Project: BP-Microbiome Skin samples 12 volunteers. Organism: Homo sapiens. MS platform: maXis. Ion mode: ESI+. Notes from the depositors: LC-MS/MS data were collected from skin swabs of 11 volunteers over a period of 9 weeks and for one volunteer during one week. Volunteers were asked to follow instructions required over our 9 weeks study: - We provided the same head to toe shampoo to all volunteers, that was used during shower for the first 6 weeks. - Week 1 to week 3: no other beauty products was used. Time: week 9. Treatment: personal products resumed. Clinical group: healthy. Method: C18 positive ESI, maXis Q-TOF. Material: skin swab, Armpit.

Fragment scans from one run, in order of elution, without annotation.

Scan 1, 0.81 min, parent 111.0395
strong (>30%): 99.9354 87.0084
medium (5-30%): 86.0653

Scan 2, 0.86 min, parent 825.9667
strong (>30%): 825.9675 693.9471
medium (5-30%): 822.0072 581.9304 579.9468 572.8880 571.1003 467.9173 388.1193 365.9537 355.9155 355.6906 348.9258 333.9400 308.9742 298.1201 284.8891 266.8767 264.8784 263.9052 191.9640 154.9989

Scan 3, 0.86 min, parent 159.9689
strong (>30%): 159.9656 143.9997 141.9579 128.9363 125.9873 113.9614 99.0787 97.9717 95.0831

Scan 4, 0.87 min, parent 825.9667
strong (>30%): 825.9689
medium (5-30%): 824.2028 778.1967 725.7526 693.9760 608.8887 582.9810 581.9304 559.9250 484.6848 472.9014 462.9638 447.9165 429.9092 411.9526 394.9517 357.9044 266.8719 263.9037 262.8924 245.9312 157.0150

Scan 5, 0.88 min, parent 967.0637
strong (>30%): 922.9951 921.9979
medium (5-30%): 924.0140 922.1394 921.8979 917.3465 909.9738 838.6589 790.8974 789.9855 687.9250 678.9966 515.9667 410.9486 388.9970 359.9321 348.8255 319.9511 247.9398 232.9119 230.9411 216.9666

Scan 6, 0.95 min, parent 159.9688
strong (>30%): 159.9669 141.9568 131.9726 111.0447
medium (5-30%): 136.9577 132.0472 118.0631 102.9667 99.9373 97.9702

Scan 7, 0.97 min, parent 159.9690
strong (>30%): 159.9680 141.9792 98.9718 95.0850 88.9325
medium (5-30%): 125.0963

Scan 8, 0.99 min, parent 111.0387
strong (>30%): 111.0363 100.0301 99.0153 97.0275 96.0096 88.0239 87.0032
medium (5-30%): 102.0489 101.0073

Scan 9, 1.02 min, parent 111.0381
strong (>30%): 108.0135 100.0307 96.0088 88.0275 87.0009 79.0180

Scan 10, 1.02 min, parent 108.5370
strong (>30%): 98.0169 90.9469 88.9944 87.0028

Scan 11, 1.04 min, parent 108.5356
strong (>30%): 90.8929 88.0107
medium (5-30%): 98.8650

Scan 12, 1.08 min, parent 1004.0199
strong (>30%): 944.9979 943.9927
medium (5-30%): 958.5731 948.7997 945.9913 944.0785 912.8302 907.3250 880.3315 857.6884 830.9565 795.8021 780.5496 760.6179 731.0962 708.1767 677.9816 668.7839 645.1479 544.9549 524.6774 140.0623

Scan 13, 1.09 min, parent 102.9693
strong (>30%): 100.0307 88.0241 85.0282
medium (5-30%): 97.0275

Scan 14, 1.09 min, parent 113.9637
strong (>30%): 86.6860
medium (5-30%): 105.3934

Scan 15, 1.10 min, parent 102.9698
strong (>30%): 100.0327 97.9520 97.0295 90.0270 88.0248 84.9586 79.0160

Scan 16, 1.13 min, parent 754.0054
strong (>30%): 725.9559 713.9471 712.9989 712.9543 711.9659 711.9566 592.7264 552.8071 456.8588 447.9106 330.9966 303.9628 243.9462
medium (5-30%): 707.8170 707.1032 675.9902 653.9330 629.9944 597.0222 551.5878 297.1392 293.1707

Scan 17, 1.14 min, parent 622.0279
strong (>30%): 622.0264 528.9800 514.7076 510.9621 437.9384 431.8403 328.0340 310.8919 270.9368 255.9255 245.9935
medium (5-30%): 599.0786 540.0154 479.9173 414.9882 367.0648 351.9661 244.9252
weak (<5%): 486.2001 217.7784 171.1415

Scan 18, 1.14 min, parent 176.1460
strong (>30%): 160.0812 159.9680 158.9559 146.9680 141.0852 138.1228 129.1138 128.9531 125.0058 106.9912 97.9697
medium (5-30%): 161.1974 161.1721

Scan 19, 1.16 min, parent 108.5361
strong (>30%): 98.5121 98.0108 89.5071 88.5074
medium (5-30%): 90.5577 87.0028 85.3989

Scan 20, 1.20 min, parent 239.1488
strong (>30%): 164.0697 133.0864 101.0593
medium (5-30%): 223.2069 163.1467

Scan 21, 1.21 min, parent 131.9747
strong (>30%): 131.9742 113.9642 112.0189 111.0217 106.0291 88.0219 87.0937

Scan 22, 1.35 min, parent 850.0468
strong (>30%): 808.0010
medium (5-30%): 850.0453 809.0084 808.9776 808.1301 675.9765 669.1279 634.9382 568.0065 563.9742 543.9711 524.9684 522.9481 471.9417 452.9281 364.9006 343.9305 317.9439 297.9242 250.9032 249.8966 227.9268

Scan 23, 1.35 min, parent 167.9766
strong (>30%): 151.0989 151.0932 131.9238 117.9377 98.9559 84.9585
medium (5-30%): 151.9866

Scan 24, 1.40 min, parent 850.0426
strong (>30%): 807.9938 693.9865 563.9716 175.9865
medium (5-30%): 808.9982 675.9697 631.0078 603.1973 588.1185 543.9563 451.9529 431.9726 431.9437 359.9397 358.9296 340.9291 339.9510 319.9298 245.9374 237.9753 236.9583 227.9240

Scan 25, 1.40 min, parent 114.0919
strong (>30%): 114.0913
weak (<5%): 98.9184

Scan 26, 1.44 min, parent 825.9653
strong (>30%): 825.9660 693.9417 248.9143 245.8959
medium (5-30%): 822.0377 663.8839 581.9304 469.9019 445.8617 373.9160 357.9153 355.9006 339.8913 337.8936 333.8275 331.9740 290.9186 286.7159 264.8834 263.9088 250.9288 176.0077

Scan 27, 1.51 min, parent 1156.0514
strong (>30%): 943.9935 839.8856 645.7491 604.0666 235.0573 228.0771
medium (5-30%): 1110.9236 1095.1312 1086.8645 1051.5758 1005.9829 944.9645 922.9968 899.8318 876.7316 839.1425 813.2987 742.7688 414.2556 306.9508 236.0628 233.1243

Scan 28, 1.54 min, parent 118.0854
strong (>30%): 118.0870
medium (5-30%): 91.9726

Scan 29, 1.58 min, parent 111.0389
strong (>30%): 100.0335 99.0153 97.0275 87.9343 87.0043
medium (5-30%): 107.9578 101.0173 100.0526 92.0165 90.9479 90.8778 88.0200 80.9413

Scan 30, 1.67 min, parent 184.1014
strong (>30%): 184.0975 179.9752 177.9859 161.9656 159.9695 159.8952 155.0632 143.9568 142.9616 141.9620 136.9555 131.9738 130.9622 114.9668 113.9612 97.9672 95.0579
medium (5-30%): 155.1078 147.9724 143.9950 97.0628 74.9488

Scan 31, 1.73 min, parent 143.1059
strong (>30%): 143.1094 139.9823 127.8302 126.0206 125.9849 125.9492 125.0959 107.0837 106.9624 97.0020 88.9494

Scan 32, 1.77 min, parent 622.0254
strong (>30%): 622.0206 522.8759 504.4807 291.9230
medium (5-30%): 586.5190 585.4603 580.3058 551.7701 542.7530 533.8055 499.0215 497.0164 455.9883 451.1070 395.9756 311.9444 301.1483 270.9238 243.9400
weak (<5%): 509.1888 378.9821

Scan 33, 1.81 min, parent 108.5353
strong (>30%): 98.5115
medium (5-30%): 100.2456 97.5138 91.1471 88.5056 86.0063 81.9406

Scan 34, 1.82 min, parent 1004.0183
strong (>30%): 944.9944 943.9839
medium (5-30%): 970.0369 946.0467 944.0380 937.1103 933.5720 930.0039 919.9797 902.0098 895.3057 871.0726 859.1273 847.7912 786.9555 770.9989 767.5198 692.1497 671.9445 599.7164 372.8001 84.9091

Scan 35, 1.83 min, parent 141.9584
strong (>30%): 131.9673 128.9656 125.0852 114.0903 102.0328 97.0667
medium (5-30%): 75.0883

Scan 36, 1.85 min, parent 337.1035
strong (>30%): 337.1005 321.3109 320.2214 311.2005 300.2589 256.0337 250.9413 226.9317 165.0847 125.0296
medium (5-30%): 329.1944 319.9155 198.1384

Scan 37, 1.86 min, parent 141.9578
strong (>30%): 114.9668 96.9649 88.9532

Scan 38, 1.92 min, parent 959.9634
strong (>30%): 959.9626 957.9934 805.9399 333.9545
medium (5-30%): 958.1119 901.9800 829.6909 828.9123 825.8246 680.7954 580.4735 572.0984 568.0024 438.8626 436.9241 337.1006 334.9615 202.9720
weak (<5%): 606.0961

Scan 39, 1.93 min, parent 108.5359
strong (>30%): 96.0061 89.9629 87.0047 86.0063

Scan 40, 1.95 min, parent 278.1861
strong (>30%): 278.1894 241.1352 239.0806 234.1879 205.1245 191.0825 172.9512 171.0688 167.0290 149.0226 105.0692 91.0598
medium (5-30%): 234.1331 230.9471 205.9167 201.0423
weak (<5%): 154.1733

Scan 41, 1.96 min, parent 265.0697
strong (>30%): 265.0718 235.0557 230.9109 221.0145 163.0705 115.0779 85.0759
medium (5-30%): 243.0250 207.0565
weak (<5%): 238.7303

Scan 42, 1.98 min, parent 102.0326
strong (>30%): 97.0295 88.0221

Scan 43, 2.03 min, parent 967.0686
strong (>30%): 922.0067 808.8888 742.2112 646.3001 626.9051 464.9165 248.9081
medium (5-30%): 922.2183 922.1561 919.8413 873.0394 812.8966 789.9871 716.9328 707.8810 678.9866 657.9709 571.1148 502.5495 474.9269 388.1821 319.9264

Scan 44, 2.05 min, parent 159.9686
strong (>30%): 159.9699 143.9927 141.1208 141.0877 113.9609 108.9557 100.0825 85.0742
medium (5-30%): 141.0523

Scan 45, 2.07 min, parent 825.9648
strong (>30%): 825.9624
medium (5-30%): 822.0021 805.9574 693.9661 690.0023 640.9645 550.6691 534.1414 469.9279 468.9072 450.1073 449.9175 435.8281 394.7861 387.9198 353.9084 336.9074 325.1065 299.1407 260.8916 244.8819 243.8937

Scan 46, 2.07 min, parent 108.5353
strong (>30%): 98.5135 86.5048
medium (5-30%): 98.6794 87.0047

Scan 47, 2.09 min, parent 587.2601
strong (>30%): 587.2570 585.3782 521.1503 470.9885 465.1652 450.6852 450.1873 371.1153 327.1329 314.1245 313.1096 311.1130 310.0900 302.1981 284.1802 252.0259 224.9955 215.0239 201.0535 190.9024 186.9243 186.2020

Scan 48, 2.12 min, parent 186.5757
strong (>30%): 185.0266 182.0105 177.0536 175.0677 166.0643 157.0518 154.0476 140.0036 129.9564 123.0768 122.0930 111.0804 83.0836
medium (5-30%): 184.2352 175.8548 170.1160 169.0856 165.0414 151.0717 130.0992

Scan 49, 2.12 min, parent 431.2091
strong (>30%): 275.1609 257.1499 219.0654
medium (5-30%): 415.1182 331.0909 318.0801 311.1130 294.1248 277.1699 276.1217 271.1137 269.0816 259.0838 257.1930 255.0741 245.0436 240.1423 228.0202 227.0247 221.0500 111.0815 97.0237

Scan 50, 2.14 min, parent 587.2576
strong (>30%): 587.2648 501.1870 476.0366 450.6978 373.1062 331.0909 312.0920 297.1468 293.0825 286.0801 258.1056 254.0718 206.0224 201.0570 185.0222 184.0463 183.0463
medium (5-30%): 502.1797 401.0752 330.1150 327.1204 243.0685

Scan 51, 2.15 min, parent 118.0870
strong (>30%): 118.0855
medium (5-30%): 86.6935

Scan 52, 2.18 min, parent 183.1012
strong (>30%): 177.9762 166.0363 165.0950 161.9783 159.9958 159.9686 141.9603 137.0974 125.9917 125.0608 98.9699 97.9707
medium (5-30%): 131.9765 124.0469

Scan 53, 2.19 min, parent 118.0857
strong (>30%): 118.0866
medium (5-30%): 94.0123

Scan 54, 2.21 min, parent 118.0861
strong (>30%): 118.0861
medium (5-30%): 114.9454

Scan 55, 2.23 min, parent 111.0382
strong (>30%): 100.0326 99.0123 97.0255 96.0080 88.0227

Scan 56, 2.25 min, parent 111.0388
strong (>30%): 99.0101 97.0275 87.0028
medium (5-30%): 81.1077 79.0142 76.8783

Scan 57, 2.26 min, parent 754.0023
strong (>30%): 751.0702 724.9869 711.9534 696.8487 659.2885 583.7108 581.9351 579.9418 545.1870 450.1997 447.9149 430.0164 398.1859 340.9254 328.9636 243.9058
medium (5-30%): 670.9501 624.1702 605.0784 536.7582 337.9368 254.9724

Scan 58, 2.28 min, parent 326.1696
strong (>30%): 326.1657 309.0721 297.1256 290.2036 285.2804 285.1729 282.0795 281.1721 280.1620 267.0571 266.1547 255.1153 207.0222 147.1200 141.0168
medium (5-30%): 309.1769 275.0194 183.0928
weak (<5%): 250.8752

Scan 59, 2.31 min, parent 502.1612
strong (>30%): 497.3666 471.1264 471.0833 456.8761 454.9872 447.2816 415.0289 409.2498 387.1252 378.1042 371.1133 369.1199 323.2130 301.0931 285.1159 279.0860 265.1374 236.1664 198.9956 186.0284 181.0783 137.0625

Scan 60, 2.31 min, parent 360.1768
strong (>30%): 342.2372 301.1449 299.2264 257.0463 211.0892 210.0680 208.0933 182.0533 181.0494 164.0813 163.0752 105.0325
medium (5-30%): 358.2258 343.1056 340.1735 331.2174 325.0848 306.9230 249.0241
weak (<5%): 281.3121 178.8542
